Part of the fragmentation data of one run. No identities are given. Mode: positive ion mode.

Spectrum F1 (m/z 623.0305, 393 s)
mz,intensity
125.992,4
287.947,6
289.943,8
290.928,4
291.938,5
331.954,14
349.964,4
351.960,9
353.956,5
373.963,5
393.971,24
413.978,16
415.973,13
455.987,19
457.983,8
475.994,24
477.989,43
478.987,5
540.007,100
541.008,12
558.018,29
623.033,82

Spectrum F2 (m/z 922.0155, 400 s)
mz,intensity
178.073,5
220.181,4
245.135,5
253.118,5
259.167,4
261.160,5
306.063,4
337.274,100
338.271,8
471.065,5
471.253,5
500.276,4
599.478,5
613.735,4
756.987,4
802.549,5
803.560,5
919.507,4
922.015,54

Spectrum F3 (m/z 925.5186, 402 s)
mz,intensity
97.103,6
132.073,4
137.094,3
141.134,4
147.124,4
177.166,3
264.243,4
300.287,7
337.273,100
338.277,31
339.279,10
373.188,3
455.236,3
486.264,3
584.324,4
600.501,3
666.627,7
701.362,3
791.008,4
922.020,15
923.015,10
924.012,3

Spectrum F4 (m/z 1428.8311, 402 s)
mz,intensity
156.050,6
231.170,5
242.155,6
257.122,11
259.167,6
261.039,19
283.164,6
336.255,6
370.197,5
385.192,6
499.303,5
609.288,5
682.632,100
683.519,6
683.643,37
684.640,17
868.019,6
942.647,12
943.684,11
1105.665,9
1105.752,5
1380.032,6

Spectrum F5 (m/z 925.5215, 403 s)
mz,intensity
95.084,3
109.103,4
149.138,3
173.021,3
208.185,3
241.166,3
265.068,4
265.248,3
282.106,3
336.266,3
337.274,100
338.278,34
339.175,4
339.281,10
340.291,5
369.203,3
666.643,7
667.646,10
802.552,3
811.131,3
922.003,15
923.011,9

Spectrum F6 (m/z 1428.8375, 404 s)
mz,intensity
155.114,5
229.153,5
232.984,5
260.172,7
261.044,13
358.114,5
408.175,5
474.170,5
639.500,5
682.562,8
682.633,100
683.635,44
684.635,7
769.195,5
785.500,5
797.472,5
802.536,7
803.556,5
844.668,5
895.411,7
942.672,11
1423.910,9

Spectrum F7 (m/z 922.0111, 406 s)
mz,intensity
151.151,5
192.068,6
216.100,5
261.128,6
276.132,5
301.138,7
331.117,5
337.273,100
338.279,21
429.269,6
439.247,5
458.887,5
573.472,6
598.496,6
599.502,13
620.456,5
666.633,8
666.687,6
784.483,5
789.974,6
864.406,5
922.017,42

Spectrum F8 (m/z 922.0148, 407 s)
mz,intensity
95.088,7
135.124,8
137.123,4
142.075,4
146.985,4
166.089,5
250.076,5
282.266,4
325.007,4
337.272,100
338.274,9
379.286,6
382.072,4
465.295,4
473.223,4
473.261,3
576.272,3
599.484,7
620.470,4
746.510,5
802.553,4
922.011,38

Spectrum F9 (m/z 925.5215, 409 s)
mz,intensity
100.049,3
109.104,3
113.029,3
129.097,3
184.078,4
186.073,3
200.152,3
227.178,3
259.170,3
264.244,3
264.263,3
337.271,100
338.276,12
339.245,4
339.295,3
456.401,3
599.507,4
644.008,3
666.620,4
667.652,5
922.019,12
923.017,8

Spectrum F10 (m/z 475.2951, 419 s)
mz,intensity
171.014,3
175.015,6
184.066,4
187.061,3
194.161,4
251.049,100
252.050,13
261.139,3
307.109,51
308.116,12
356.187,4
363.171,48
364.176,19
388.326,4
473.335,4

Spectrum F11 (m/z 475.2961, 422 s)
mz,intensity
132.093,2
140.077,2
148.119,3
162.940,2
175.012,3
203.147,2
250.856,2
250.914,2
251.048,99
252.053,8
269.056,4
269.178,2
307.110,100
308.112,21
309.116,6
325.124,3
348.126,2
363.170,66
364.172,15
369.344,2
404.210,2
473.328,2

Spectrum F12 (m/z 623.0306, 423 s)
mz,intensity
125.993,5
287.949,8
289.943,8
290.928,4
329.959,4
331.953,11
333.952,5
351.960,8
353.953,6
373.966,5
393.968,21
395.963,5
413.975,17
415.970,17
455.987,20
457.984,7
475.992,26
477.989,40
540.006,100
541.005,12
558.016,35
623.031,91

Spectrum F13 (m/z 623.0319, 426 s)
mz,intensity
274.932,4
287.947,5
289.944,9
291.939,5
329.958,4
331.952,10
351.961,11
352.941,5
393.972,22
395.968,4
413.976,16
415.972,15
455.988,20
457.986,8
475.993,22
477.990,37
478.987,5
496.000,4
540.006,100
541.008,10
558.016,33
623.032,90

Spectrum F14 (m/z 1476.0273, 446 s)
mz,intensity
184.072,12
185.084,3
575.503,100
576.505,59
577.511,9
716.523,93
717.530,39
718.527,18
738.504,17
739.504,6
740.507,3
756.544,12
757.558,4
758.565,18
759.582,7
760.496,13
761.490,9
761.545,4
762.508,5
782.498,4
783.506,3
1476.017,3

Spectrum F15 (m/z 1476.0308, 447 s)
mz,intensity
184.073,11
306.275,3
575.506,100
576.440,3
576.507,35
577.505,9
618.592,3
716.443,6
716.520,78
717.525,39
718.526,11
738.512,17
739.508,8
756.567,15
757.557,11
758.567,24
759.567,10
760.494,19
761.486,10
762.494,4
782.490,4
782.568,4

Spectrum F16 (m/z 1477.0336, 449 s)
mz,intensity
184.075,20
575.503,100
576.505,44
577.506,12
578.505,3
716.523,58
717.526,27
718.525,7
738.501,14
739.506,5
740.517,3
756.544,5
757.555,3
758.570,15
759.575,9
760.491,18
760.592,3
761.503,7
762.490,4
782.514,3
782.576,3
783.575,4

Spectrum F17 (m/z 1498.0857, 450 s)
mz,intensity
184.074,58
185.074,4
208.003,1
575.501,4
716.523,1
717.530,1
738.504,5
739.507,3
740.502,2
760.475,2
761.505,1
778.553,1
780.561,8
781.555,5
782.390,1
782.570,100
783.573,49
784.473,1
784.580,14
785.574,3
786.618,1
804.562,1

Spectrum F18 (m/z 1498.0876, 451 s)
mz,intensity
184.073,47
186.077,1
575.502,2
576.516,1
738.498,4
739.518,1
780.549,5
781.557,2
782.570,100
783.574,52
784.576,13
785.573,2
804.546,1

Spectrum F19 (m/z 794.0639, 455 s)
mz,intensity
146.984,6
184.074,100
185.080,5
186.072,2
222.015,1
502.331,1
599.499,4
621.413,1
621.495,4
622.488,2
745.482,6
746.473,3
767.737,1
782.575,10
783.571,3
784.575,3

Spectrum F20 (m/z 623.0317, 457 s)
mz,intensity
125.992,4
245.936,4
269.939,6
287.947,5
289.944,7
291.940,5
329.957,5
331.953,11
351.958,7
352.949,4
393.969,23
413.975,17
415.973,13
416.951,4
455.987,18
457.983,5
475.992,23
477.988,37
540.004,100
541.004,12
558.016,30
623.031,89

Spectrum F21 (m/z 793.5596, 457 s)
mz,intensity
125.001,2
146.983,9
184.074,100
185.077,9
186.082,1
599.511,2
607.589,1
621.490,7
622.491,4
623.490,1
745.473,6
746.483,3
747.486,1
780.549,1
782.568,13
783.575,6
784.584,2
791.528,1

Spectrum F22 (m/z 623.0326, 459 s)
mz,intensity
269.938,6
287.947,9
289.945,7
291.938,4
309.947,4
331.954,12
333.951,4
351.960,8
353.956,4
373.965,5
393.970,25
395.967,4
413.977,15
415.974,13
455.988,20
457.984,5
475.992,22
477.990,36
540.006,100
541.007,12
558.016,30
623.032,96

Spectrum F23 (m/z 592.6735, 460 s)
mz,intensity
102.090,3
109.105,4
131.086,3
135.112,4
183.102,3
184.072,3
324.216,3
340.387,4
415.436,3
590.583,3
590.654,6
592.670,100

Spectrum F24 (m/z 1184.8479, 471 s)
mz,intensity
184.073,100
246.143,5
309.216,5
465.235,5
599.492,5
621.469,5
745.418,7
745.483,24
746.495,5
780.568,5
782.468,8
782.563,47
783.569,26
784.557,9
804.412,5
804.563,77
805.548,45
806.573,9
880.447,5
1149.845,4

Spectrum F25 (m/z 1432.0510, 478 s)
mz,intensity
282.273,1
306.278,2
337.269,1
454.286,2
575.401,1
575.502,100
576.506,37
577.511,7
578.516,1
682.637,2
683.634,3
716.522,38
717.524,20
718.529,5
782.564,1
804.555,2

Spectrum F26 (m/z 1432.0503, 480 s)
mz,intensity
282.290,2
306.283,2
400.091,1
436.284,1
575.121,1
575.382,2
575.505,100
576.420,1
576.509,43
577.508,7
622.480,1
682.642,6
683.641,3
716.386,1
716.522,54
717.524,25
718.534,4
719.535,2
783.572,1
804.534,1
805.564,1
942.674,1

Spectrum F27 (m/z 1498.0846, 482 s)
mz,intensity
184.073,62
185.076,5
738.505,2
782.440,2
782.572,100
783.576,46
784.579,13
785.590,2
804.550,2
805.565,1

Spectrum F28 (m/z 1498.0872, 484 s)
mz,intensity
184.074,67
185.081,3
575.516,1
738.504,2
758.562,1
782.572,100
783.576,47
784.580,14
785.575,2
804.546,2
805.552,2

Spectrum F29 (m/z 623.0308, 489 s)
mz,intensity
269.938,4
287.947,5
289.946,7
291.938,4
331.953,9
333.948,5
351.959,10
353.954,6
373.961,6
393.970,21
395.966,4
413.976,14
415.973,18
455.986,17
457.985,5
475.991,21
477.990,36
540.004,91
541.007,9
558.014,30
620.706,6
623.031,100

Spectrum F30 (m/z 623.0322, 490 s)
mz,intensity
269.935,5
289.944,6
290.926,5
291.937,5
331.953,13
333.950,5
351.962,12
353.953,6
393.971,24
395.970,4
413.978,13
415.971,15
455.987,22
457.986,9
475.994,23
477.989,42
478.986,5
540.006,100
541.008,13
558.017,30
620.708,5
623.033,85

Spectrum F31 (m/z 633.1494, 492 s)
mz,intensity
223.065,7
224.065,4
225.051,4
227.039,2
285.011,4
286.011,4
287.006,5
288.007,2
299.061,7
300.058,3
301.059,8
302.057,2
305.018,2
355.066,5
356.069,6
357.067,10
358.065,4
359.025,2
360.030,2
361.020,5
431.084,2
633.150,100

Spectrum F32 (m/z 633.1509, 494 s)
mz,intensity
95.086,5
167.055,9
223.063,10
224.063,5
225.055,16
226.034,6
227.052,4
283.046,4
286.014,7
287.012,6
299.060,18
300.057,5
301.059,13
303.021,5
326.031,4
326.379,7
355.070,5
356.068,11
357.063,17
376.073,5
631.610,5
633.152,100

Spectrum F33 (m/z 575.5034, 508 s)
mz,intensity
95.089,54
107.090,20
109.103,14
119.084,23
121.102,24
123.116,25
125.097,16
133.064,19
137.131,23
161.136,23
162.138,17
163.154,20
175.146,29
198.224,14
239.240,30
240.238,15
241.175,13
263.240,56
307.015,14
326.379,21
573.440,14
575.501,100

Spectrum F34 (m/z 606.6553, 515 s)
mz,intensity
98.059,2
99.050,3
109.097,3
110.107,2
137.134,2
175.051,2
267.269,3
270.321,4
282.318,2
296.335,3
298.307,2
301.293,2
321.287,3
323.332,5
324.346,4
352.396,5
419.018,2
590.666,6
591.646,2
603.436,2
604.641,4
606.655,100

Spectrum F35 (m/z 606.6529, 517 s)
mz,intensity
133.084,2
151.150,2
179.080,2
268.299,2
271.112,2
282.324,2
284.298,2
284.333,3
296.324,4
298.338,2
299.293,2
323.329,2
324.360,2
340.400,2
352.399,3
354.373,3
355.074,2
361.308,2
603.620,2
604.651,3
604.685,5
606.654,100

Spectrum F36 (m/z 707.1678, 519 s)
mz,intensity
167.057,3
223.064,9
224.061,3
225.041,6
227.042,4
286.012,4
287.002,3
299.061,9
300.062,6
301.058,8
355.066,13
356.069,12
357.063,13
358.064,6
359.027,7
360.030,4
361.022,8
373.102,3
431.089,3
563.504,3
564.502,3
707.168,100

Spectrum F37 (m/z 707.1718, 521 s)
mz,intensity
107.092,5
109.100,5
135.119,5
167.052,7
184.060,6
223.064,11
224.061,7
225.048,7
226.046,5
285.013,6
287.006,6
299.069,10
301.055,12
303.019,6
355.067,15
356.060,9
357.069,14
359.027,7
361.021,9
563.506,15
564.506,5
707.170,100

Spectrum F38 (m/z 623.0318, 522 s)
mz,intensity
287.948,4
289.943,5
290.928,4
311.948,4
331.953,12
333.949,5
351.959,8
353.958,4
393.969,19
395.966,5
413.976,13
415.971,11
455.989,16
475.993,21
477.989,38
478.991,4
540.006,100
541.012,12
558.017,29
559.018,5
620.705,16
623.031,94

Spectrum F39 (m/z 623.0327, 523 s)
mz,intensity
267.941,4
269.935,5
287.949,4
289.942,9
331.952,10
333.946,5
351.958,9
353.953,4
393.970,21
411.982,4
413.975,17
415.971,12
455.986,20
457.979,6
475.992,20
477.987,38
478.989,5
540.005,100
541.008,13
558.015,34
620.709,13
623.030,91

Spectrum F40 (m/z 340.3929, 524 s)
mz,intensity
95.091,7
137.097,5
149.135,4
159.118,5
302.104,4
338.339,10
340.394,100

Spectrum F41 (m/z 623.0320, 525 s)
mz,intensity
269.937,5
287.951,4
289.943,8
329.957,5
331.954,10
333.952,5
351.961,11
353.957,7
393.971,24
411.977,5
413.978,19
415.973,15
455.988,23
457.982,7
475.996,24
477.989,41
478.995,6
540.007,100
541.010,12
558.017,36
620.706,16
623.032,95

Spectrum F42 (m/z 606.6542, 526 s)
mz,intensity
137.131,2
242.193,3
267.289,2
268.272,3
295.239,2
296.285,2
296.335,9
298.355,3
323.323,3
324.354,3
326.393,2
340.398,4
352.394,5
353.399,4
354.374,3
395.363,2
437.207,2
490.496,2
590.638,2
604.640,6
604.672,6
606.653,100

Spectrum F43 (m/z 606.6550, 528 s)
mz,intensity
135.123,2
192.011,1
225.153,1
267.268,3
273.238,2
284.331,2
296.334,2
297.303,2
298.311,2
305.224,2
310.312,1
323.340,2
338.383,2
352.391,4
353.391,2
354.368,2
375.313,2
437.200,2
465.484,1
604.637,4
604.679,3
606.653,100

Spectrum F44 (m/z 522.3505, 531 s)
mz,intensity
109.100,19
110.106,27
123.117,13
137.132,13
163.151,25
239.237,37
240.258,15
242.274,16
254.047,15
267.278,15
270.315,100
271.323,18
296.330,21
310.109,26
311.111,27
365.177,34
366.180,30
481.282,16
520.492,15
520.537,24
520.581,88
522.345,15

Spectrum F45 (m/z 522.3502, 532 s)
mz,intensity
99.045,19
147.116,14
165.164,15
172.094,13
187.077,16
190.905,13
234.128,13
253.050,13
254.252,17
267.264,24
268.300,46
270.315,62
284.335,15
296.326,27
305.170,12
309.103,12
310.110,40
341.408,15
367.183,15
375.240,12
447.295,13
520.584,100

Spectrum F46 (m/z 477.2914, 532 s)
mz,intensity
147.117,16
171.015,4
177.008,9
186.101,4
200.211,4
206.087,5
221.143,4
251.050,15
253.042,100
254.043,10
271.054,10
277.140,5
309.106,48
310.078,5
311.113,4
327.116,4
328.111,6
365.168,29
366.159,5
383.180,4
407.152,4
421.229,10

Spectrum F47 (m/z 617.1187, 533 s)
mz,intensity
171.113,5
224.064,7
225.052,11
226.073,8
227.037,7
247.930,5
291.938,4
298.078,5
299.067,8
300.071,5
301.056,16
306.015,5
355.071,4
358.078,5
362.033,4
392.028,5
393.988,5
415.978,6
540.005,21
615.484,8
615.559,13
617.121,100

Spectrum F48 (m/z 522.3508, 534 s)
mz,intensity
95.088,11
97.079,8
111.121,11
123.111,8
179.150,8
185.131,9
191.180,9
195.102,9
239.241,8
267.273,8
268.296,17
270.317,40
271.318,16
282.168,8
282.320,12
294.317,10
296.327,21
299.134,9
344.126,8
495.830,10
519.258,8
520.586,100

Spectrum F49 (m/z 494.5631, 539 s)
mz,intensity
163.075,4
174.103,4
180.109,4
240.217,4
242.281,10
253.027,4
254.039,4
270.326,5
271.319,3
282.321,4
284.331,10
296.327,4
300.325,21
318.797,4
325.808,4
336.800,7
339.158,4
367.822,5
381.798,5
396.381,4
492.548,4
494.562,100

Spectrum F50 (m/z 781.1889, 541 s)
mz,intensity
167.058,3
184.074,41
207.999,3
223.064,6
225.046,3
285.010,5
286.010,3
287.007,3
299.061,10
300.061,6
301.059,6
355.070,12
356.071,11
357.068,10
358.069,4
359.029,7
360.030,5
361.027,6
371.101,2
372.102,3
373.096,3
781.188,100

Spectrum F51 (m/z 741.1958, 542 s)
mz,intensity
149.048,13
164.009,8
167.057,51
168.059,7
184.075,6
225.044,27
239.095,39
240.096,7
281.051,13
285.010,10
299.062,100
300.062,29
301.061,11
341.015,9
344.975,21
355.070,17
359.030,61
360.029,19
361.028,12
415.038,22
416.036,8
429.090,7

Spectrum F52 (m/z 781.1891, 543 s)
mz,intensity
184.074,100
185.077,4
208.000,5
223.063,2
225.044,1
285.010,2
299.061,3
300.062,2
301.056,1
355.069,4
356.069,4
357.069,3
358.063,1
359.030,1
360.029,2
361.026,1
362.033,1
371.100,1
372.101,1
373.099,1
781.189,19

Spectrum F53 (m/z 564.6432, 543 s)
mz,intensity
177.165,1
256.307,1
281.294,1
282.280,6
283.279,2
284.330,2
285.335,1
299.302,1
300.301,1
309.328,3
310.309,5
311.314,2
312.324,1
312.364,2
327.337,1
328.358,1
340.402,1
548.562,1
562.618,1
564.643,100

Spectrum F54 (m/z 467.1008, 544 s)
mz,intensity
103.101,2
167.053,3
169.051,2
184.070,2
194.126,2
217.202,2
226.043,2
230.176,2
282.319,3
299.061,2
300.060,2
338.378,3
341.368,2
356.394,5
357.390,2
361.023,2
381.139,2
451.513,2
464.518,5
465.227,2
467.103,100

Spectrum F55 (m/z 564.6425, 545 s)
mz,intensity
256.303,1
281.294,3
282.280,7
283.279,1
284.332,2
299.306,1
300.305,1
309.327,1
310.308,5
311.310,1
312.371,1
313.338,1
327.339,2
328.331,1
328.363,1
338.390,1
548.601,1
561.419,1
562.395,1
562.626,3
564.644,100

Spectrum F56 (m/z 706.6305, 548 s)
mz,intensity
109.103,2
149.134,2
167.069,2
184.072,2
223.067,2
276.272,2
282.282,4
299.060,3
300.329,3
301.066,2
303.018,3
355.061,2
365.318,2
439.203,2
495.257,3
551.329,3
552.331,2
563.521,3
607.385,6
663.455,3
703.587,2
706.635,100

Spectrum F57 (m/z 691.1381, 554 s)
mz,intensity
223.064,8
224.064,2
225.057,5
226.049,2
227.042,3
285.006,2
286.012,1
287.014,1
299.058,7
300.063,5
301.059,7
355.069,5
356.073,4
357.070,5
358.067,2
361.023,1
373.097,2
375.082,1
431.088,1
575.502,5
597.484,2
691.138,100

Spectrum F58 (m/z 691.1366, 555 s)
mz,intensity
223.064,6
225.042,6
227.042,4
282.281,2
285.018,3
287.008,4
288.030,2
299.058,9
300.062,3
301.064,9
302.063,2
355.061,4
356.069,4
357.070,5
358.070,5
361.031,3
373.088,2
375.077,3
575.506,8
597.481,3
689.503,2
691.140,100

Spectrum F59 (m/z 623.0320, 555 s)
mz,intensity
289.942,6
290.925,5
291.940,4
299.057,5
329.961,4
331.953,10
351.960,5
355.070,5
373.964,5
393.969,20
413.977,15
415.972,11
455.987,14
457.984,7
475.995,19
477.987,45
540.006,88
541.008,14
558.016,27
559.016,4
620.706,25
623.032,100

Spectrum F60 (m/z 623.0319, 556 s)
mz,intensity
287.946,5
289.942,10
291.940,5
331.953,10
351.957,12
352.941,5
353.955,5
393.969,17
395.962,5
411.982,5
413.978,13
415.971,14
455.988,21
457.980,5
475.994,21
477.988,39
478.992,9
540.005,94
541.011,13
558.016,29
620.708,24
623.032,100

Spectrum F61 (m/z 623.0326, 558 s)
mz,intensity
125.992,5
287.945,7
289.943,8
299.062,11
331.955,11
333.950,6
351.959,6
353.954,7
391.976,5
393.971,29
413.976,13
415.974,13
455.989,20
457.978,9
475.995,23
477.992,39
478.980,5
540.007,100
541.005,12
558.018,42
620.706,21
623.032,92

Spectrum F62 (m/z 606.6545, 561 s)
mz,intensity
95.064,2
123.119,3
151.157,2
267.268,3
282.276,2
282.313,4
296.334,9
299.311,3
310.343,2
323.332,2
324.353,3
326.379,2
328.358,4
352.392,8
485.659,2
590.666,2
591.654,2
603.551,2
604.556,3
604.635,3
604.677,3
606.654,100

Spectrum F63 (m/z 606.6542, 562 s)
mz,intensity
112.113,2
165.174,2
201.156,2
267.265,4
281.303,2
282.316,2
284.327,3
295.298,2
296.332,5
310.360,2
323.320,2
340.914,2
352.392,4
536.608,2
545.439,2
590.616,2
590.661,2
591.669,2
603.509,2
604.637,4
604.675,3
606.653,100

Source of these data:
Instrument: maXis
Method: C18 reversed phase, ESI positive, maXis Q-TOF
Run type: blank
Data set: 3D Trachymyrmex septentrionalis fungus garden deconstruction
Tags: Trachymyrmex septentrionalis, Fungus garden
